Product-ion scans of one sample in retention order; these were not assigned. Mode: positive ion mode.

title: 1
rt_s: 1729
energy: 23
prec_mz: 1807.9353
mz: [152.225, 154.727, 163.315, 175.523, 211.403, 266.281, 391.550, 406.276, 921.931]
rel_int: [92, 89, 80, 94, 90, 95, 95, 100, 90]

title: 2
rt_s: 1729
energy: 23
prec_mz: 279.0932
mz: [73.034, 80.057, 109.861, 210.111, 228.966, 271.077, 279.093]
rel_int: [6, 6, 6, 5, 7, 5, 100]

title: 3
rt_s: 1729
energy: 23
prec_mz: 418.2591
mz: [68.881, 90.017, 143.867, 228.965, 284.800]
rel_int: [90, 82, 96, 100, 92]

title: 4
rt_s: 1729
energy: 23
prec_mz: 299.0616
mz: [152.985, 184.010, 225.128, 225.229, 228.965, 251.004]
rel_int: [64, 79, 100, 77, 84, 82]

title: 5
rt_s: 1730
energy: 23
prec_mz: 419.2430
mz: [130.874, 131.971, 228.962, 264.322, 278.306]
rel_int: [24, 26, 100, 29, 26]

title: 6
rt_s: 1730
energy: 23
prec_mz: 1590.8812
mz: [150.518, 157.055, 170.311, 185.670, 189.057, 199.265, 482.874, 1049.290, 1054.894, 1208.488, 1402.328]
rel_int: [78, 79, 81, 81, 79, 81, 94, 90, 80, 85, 100]

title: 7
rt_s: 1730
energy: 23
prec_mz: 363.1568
mz: [59.067, 88.978, 134.038, 150.091, 191.096, 228.969, 233.055, 363.157]
rel_int: [16, 19, 16, 18, 14, 18, 16, 100]

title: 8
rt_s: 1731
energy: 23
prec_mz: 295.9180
mz: [63.632, 76.493, 92.514, 96.928, 106.380, 148.257, 202.090, 216.725]
rel_int: [56, 60, 53, 62, 53, 52, 100, 54]

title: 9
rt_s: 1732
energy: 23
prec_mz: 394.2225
mz: [51.324, 52.814, 61.097, 70.975, 116.755, 117.463, 133.263, 286.572]
rel_int: [71, 83, 100, 89, 75, 84, 84, 76]

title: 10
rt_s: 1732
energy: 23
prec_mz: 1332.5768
mz: [202.089, 228.963, 449.763, 517.136, 674.478]
rel_int: [100, 91, 65, 75, 71]

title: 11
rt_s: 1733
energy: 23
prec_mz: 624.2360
mz: [104.876, 106.101, 120.906, 228.967, 316.718, 318.020, 590.677, 606.304]
rel_int: [67, 100, 73, 96, 74, 88, 75, 85]

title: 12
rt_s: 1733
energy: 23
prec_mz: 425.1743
mz: [86.089, 179.124, 228.963, 417.130, 425.174]
rel_int: [38, 38, 51, 39, 100]

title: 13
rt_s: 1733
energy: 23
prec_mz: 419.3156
mz: [93.967, 183.943, 193.098, 202.090, 232.123, 281.324, 296.767, 353.811, 396.735, 410.937]
rel_int: [41, 43, 47, 100, 45, 44, 41, 46, 43, 46]

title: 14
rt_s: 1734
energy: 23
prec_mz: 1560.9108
mz: [152.501, 202.090, 264.835, 266.974, 372.673, 420.943, 420.985, 428.991, 1065.305, 1436.380]
rel_int: [52, 100, 53, 56, 54, 55, 51, 47, 57, 53]

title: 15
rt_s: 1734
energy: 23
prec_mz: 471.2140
mz: [54.038, 152.933, 194.175, 208.930, 228.958, 258.809, 306.314, 342.002, 368.118, 405.807, 437.254, 471.215]
rel_int: [35, 40, 39, 40, 39, 38, 41, 43, 42, 34, 38, 100]

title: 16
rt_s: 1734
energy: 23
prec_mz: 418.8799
mz: [55.936, 59.938, 64.038, 114.999]
rel_int: [88, 96, 100, 95]

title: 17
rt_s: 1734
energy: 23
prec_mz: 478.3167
mz: [62.929, 71.016, 108.040, 228.960, 293.936, 425.089]
rel_int: [33, 29, 32, 100, 32, 31]

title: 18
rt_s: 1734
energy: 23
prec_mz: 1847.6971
mz: [222.719, 257.392, 284.434, 349.838, 401.792, 415.309, 732.752, 1122.139, 1823.660]
rel_int: [100, 91, 86, 82, 75, 71, 77, 77, 81]

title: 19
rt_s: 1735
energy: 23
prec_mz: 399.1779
mz: [74.645, 85.409, 99.757, 128.532, 160.242, 162.558, 200.825, 228.970, 291.421, 399.177]
rel_int: [2, 2, 2, 2, 2, 2, 2, 3, 2, 100]

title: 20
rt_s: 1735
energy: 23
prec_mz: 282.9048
mz: [63.434, 76.369, 80.485, 86.342, 87.600, 160.603]
rel_int: [100, 70, 69, 68, 69, 83]

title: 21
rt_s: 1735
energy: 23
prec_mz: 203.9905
mz: [66.927, 69.056, 203.990]
rel_int: [19, 18, 100]

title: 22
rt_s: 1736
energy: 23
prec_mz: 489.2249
mz: [198.935, 355.781, 379.877, 489.225]
rel_int: [6, 5, 5, 100]

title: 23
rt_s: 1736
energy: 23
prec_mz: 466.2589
mz: [53.956, 136.946, 148.877, 213.822, 233.942, 320.385]
rel_int: [100, 84, 82, 81, 82, 84]

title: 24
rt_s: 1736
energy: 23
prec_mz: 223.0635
mz: [93.865, 94.104, 115.912, 122.929, 162.125, 202.089, 223.064]
rel_int: [18, 20, 16, 19, 17, 36, 100]

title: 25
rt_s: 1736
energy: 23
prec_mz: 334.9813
mz: [59.018, 131.120, 132.931, 145.025, 196.906, 265.288]
rel_int: [100, 90, 78, 84, 82, 85]

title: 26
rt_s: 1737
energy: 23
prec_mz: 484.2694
mz: [97.130, 186.958, 239.255, 253.185, 253.203, 288.022, 346.743, 353.268, 379.831, 470.662, 484.276]
rel_int: [82, 86, 84, 90, 83, 85, 89, 79, 81, 81, 100]

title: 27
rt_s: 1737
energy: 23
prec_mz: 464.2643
mz: [57.963, 92.992, 129.971, 212.872, 228.967, 326.170]
rel_int: [39, 38, 47, 45, 100, 40]

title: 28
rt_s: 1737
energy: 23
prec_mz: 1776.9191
mz: [305.255, 432.722, 509.668, 1508.492, 1552.628]
rel_int: [91, 84, 100, 89, 100]

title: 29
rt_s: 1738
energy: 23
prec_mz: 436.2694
mz: [59.091, 96.857, 198.846, 228.962, 228.974, 257.807, 349.849, 357.217, 427.661]
rel_int: [99, 79, 72, 100, 100, 82, 91, 97, 80]

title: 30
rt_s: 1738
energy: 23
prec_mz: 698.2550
mz: [80.948, 113.020, 144.840, 202.089, 582.404]
rel_int: [55, 60, 53, 100, 60]

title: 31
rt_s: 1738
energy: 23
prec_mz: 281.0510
mz: [79.958, 80.988, 126.997, 167.876, 180.131, 202.078, 203.086, 207.266, 281.052]
rel_int: [13, 14, 15, 15, 12, 100, 15, 13, 39]

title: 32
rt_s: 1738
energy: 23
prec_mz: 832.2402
mz: [132.882, 168.835, 202.078, 221.085, 239.095, 263.080, 281.053, 299.062, 355.070, 415.038, 475.379, 484.705, 491.969, 543.143]
rel_int: [10, 10, 60, 17, 22, 9, 19, 41, 100, 23, 9, 10, 10, 10]

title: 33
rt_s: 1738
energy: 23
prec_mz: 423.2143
mz: [53.020, 143.149, 202.078, 246.054, 372.722, 423.214]
rel_int: [8, 7, 54, 7, 9, 100]

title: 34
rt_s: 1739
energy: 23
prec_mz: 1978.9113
mz: [177.315, 202.078, 202.745, 203.082, 260.117, 313.255, 474.281, 669.326, 840.986, 1156.134, 1658.031]
rel_int: [25, 100, 24, 23, 20, 22, 22, 23, 20, 22, 25]

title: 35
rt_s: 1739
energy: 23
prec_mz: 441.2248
mz: [127.888, 202.078, 441.224]
rel_int: [4, 16, 100]

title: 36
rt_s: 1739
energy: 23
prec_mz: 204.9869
mz: [88.978, 121.113, 163.941, 202.078, 204.987]
rel_int: [13, 11, 11, 50, 100]

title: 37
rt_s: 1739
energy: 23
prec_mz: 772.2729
mz: [80.948, 122.936, 124.133, 199.971, 202.078, 248.135, 402.072, 447.057, 466.568]
rel_int: [25, 16, 20, 21, 100, 20, 18, 19, 18]

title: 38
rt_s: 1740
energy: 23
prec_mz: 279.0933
mz: [75.965, 80.925, 83.000, 88.096, 137.949, 163.187, 202.078, 228.961, 279.093]
rel_int: [5, 5, 5, 5, 5, 5, 35, 6, 100]

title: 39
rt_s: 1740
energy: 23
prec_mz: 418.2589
mz: [50.966, 172.838, 202.078, 258.174, 350.893]
rel_int: [19, 19, 100, 20, 20]

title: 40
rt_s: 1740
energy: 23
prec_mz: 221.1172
mz: [75.947, 81.983, 90.977, 141.111, 169.817, 191.822, 202.078, 221.117]
rel_int: [6, 6, 23, 7, 6, 6, 38, 100]

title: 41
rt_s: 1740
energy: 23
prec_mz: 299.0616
mz: [68.074, 105.100, 111.908, 172.914, 202.078, 225.128, 228.964, 263.012]
rel_int: [24, 24, 21, 24, 92, 33, 100, 24]

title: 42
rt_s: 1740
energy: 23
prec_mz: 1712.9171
mz: [202.078, 236.000, 438.273, 439.906, 541.937, 588.333, 635.084, 723.681, 1004.355, 1012.988, 1313.473, 1387.633, 1509.321, 1601.357]
rel_int: [100, 16, 15, 15, 15, 16, 15, 15, 17, 16, 18, 18, 16, 16]

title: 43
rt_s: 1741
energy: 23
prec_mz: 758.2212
mz: [149.045, 221.085, 225.043, 239.095, 281.051, 299.062, 299.082, 341.018, 355.070, 359.028, 415.036, 429.088, 503.108, 758.221]
rel_int: [10, 9, 9, 12, 39, 100, 9, 10, 34, 26, 38, 54, 45, 10]

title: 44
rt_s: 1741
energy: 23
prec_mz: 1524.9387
mz: [161.244, 197.668, 202.089, 220.480, 228.963, 231.531, 237.419, 250.421, 308.457, 491.666, 516.138, 1027.363]
rel_int: [28, 27, 56, 29, 100, 27, 28, 27, 28, 26, 29, 28]

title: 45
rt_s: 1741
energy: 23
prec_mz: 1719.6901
mz: [158.529, 188.431, 260.286, 286.536, 615.970, 1064.948, 1368.271]
rel_int: [79, 86, 84, 96, 97, 95, 100]

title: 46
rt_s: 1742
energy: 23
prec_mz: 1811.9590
mz: [159.099, 181.108, 195.930, 228.967, 260.957, 702.063, 808.469, 993.599, 1438.574, 1532.776, 1585.210, 1630.247]
rel_int: [86, 94, 79, 87, 77, 76, 87, 89, 88, 83, 100, 90]

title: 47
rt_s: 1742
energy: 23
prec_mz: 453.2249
mz: [217.118, 278.967, 443.367, 453.224]
rel_int: [26, 28, 26, 100]

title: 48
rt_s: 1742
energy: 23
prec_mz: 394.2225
mz: [88.071, 88.978, 183.905, 202.090]
rel_int: [45, 53, 48, 100]

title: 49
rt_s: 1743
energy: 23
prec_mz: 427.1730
mz: [68.981, 71.013, 73.082, 206.775, 228.964, 230.280, 329.992, 371.255, 376.262, 427.173]
rel_int: [21, 24, 21, 21, 21, 19, 26, 25, 23, 100]

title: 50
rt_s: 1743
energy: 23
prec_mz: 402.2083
mz: [57.136, 61.661, 82.795, 88.193, 90.305, 92.175, 94.886, 102.284, 122.315, 152.203, 157.892, 200.712, 202.090, 220.415]
rel_int: [53, 69, 54, 53, 51, 50, 55, 51, 58, 64, 54, 51, 100, 59]

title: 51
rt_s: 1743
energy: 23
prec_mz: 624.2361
mz: [88.978, 105.868, 152.949, 209.197]
rel_int: [100, 94, 93, 90]

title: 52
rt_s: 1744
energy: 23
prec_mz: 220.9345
mz: [55.941, 90.977, 99.016, 220.936]
rel_int: [21, 100, 23, 25]

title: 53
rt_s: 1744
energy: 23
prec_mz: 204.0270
mz: [48.023, 60.011, 88.978, 98.128, 142.152, 204.027]
rel_int: [11, 10, 11, 10, 9, 100]

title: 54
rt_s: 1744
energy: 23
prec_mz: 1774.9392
mz: [153.730, 186.524, 202.089, 262.342, 366.075, 476.408, 525.192, 672.177, 685.863, 925.774, 962.226, 974.163, 1576.155, 1632.375]
rel_int: [57, 56, 100, 53, 57, 56, 67, 63, 59, 53, 55, 58, 63, 60]

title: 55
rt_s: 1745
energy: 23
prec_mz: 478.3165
mz: [85.975, 98.932, 173.837, 174.893, 176.175, 228.969, 275.831, 350.853]
rel_int: [84, 82, 81, 84, 67, 100, 87, 78]

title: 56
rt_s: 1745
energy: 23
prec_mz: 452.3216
mz: [85.118, 113.960, 173.887, 177.007, 188.130, 228.970, 410.155]
rel_int: [28, 30, 30, 28, 27, 100, 30]

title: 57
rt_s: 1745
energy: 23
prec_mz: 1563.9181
mz: [160.743, 181.329, 198.117, 202.089, 228.966, 292.149, 400.638, 490.368, 758.475, 878.609, 1403.859]
rel_int: [20, 18, 22, 30, 100, 22, 20, 21, 21, 26, 26]

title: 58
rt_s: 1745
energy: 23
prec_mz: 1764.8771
mz: [180.710, 181.750, 202.090, 243.019, 274.142, 394.419, 625.882, 834.759, 1030.790, 1680.100]
rel_int: [48, 55, 100, 50, 50, 52, 52, 62, 58, 66]

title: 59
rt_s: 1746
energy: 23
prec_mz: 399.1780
mz: [70.741, 72.680, 76.343, 82.682, 133.407, 148.554, 185.436, 228.965, 386.474, 399.177]
rel_int: [2, 2, 2, 2, 2, 2, 2, 4, 2, 100]

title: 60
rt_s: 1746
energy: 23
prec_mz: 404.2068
mz: [55.622, 59.173, 66.971, 72.219, 74.863, 86.664, 115.644, 202.090, 204.892, 263.492]
rel_int: [55, 52, 49, 52, 49, 56, 57, 100, 56, 60]

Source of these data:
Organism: Homo sapiens
Acquired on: Thermo Orbitrap Exploris 240
Time: 72 hours post infection
Strain: HFF-hTERT fibroblasts
Material: cultured fibroblast cells
Treatment: HCMV infection (TB40/E-GFP)
Data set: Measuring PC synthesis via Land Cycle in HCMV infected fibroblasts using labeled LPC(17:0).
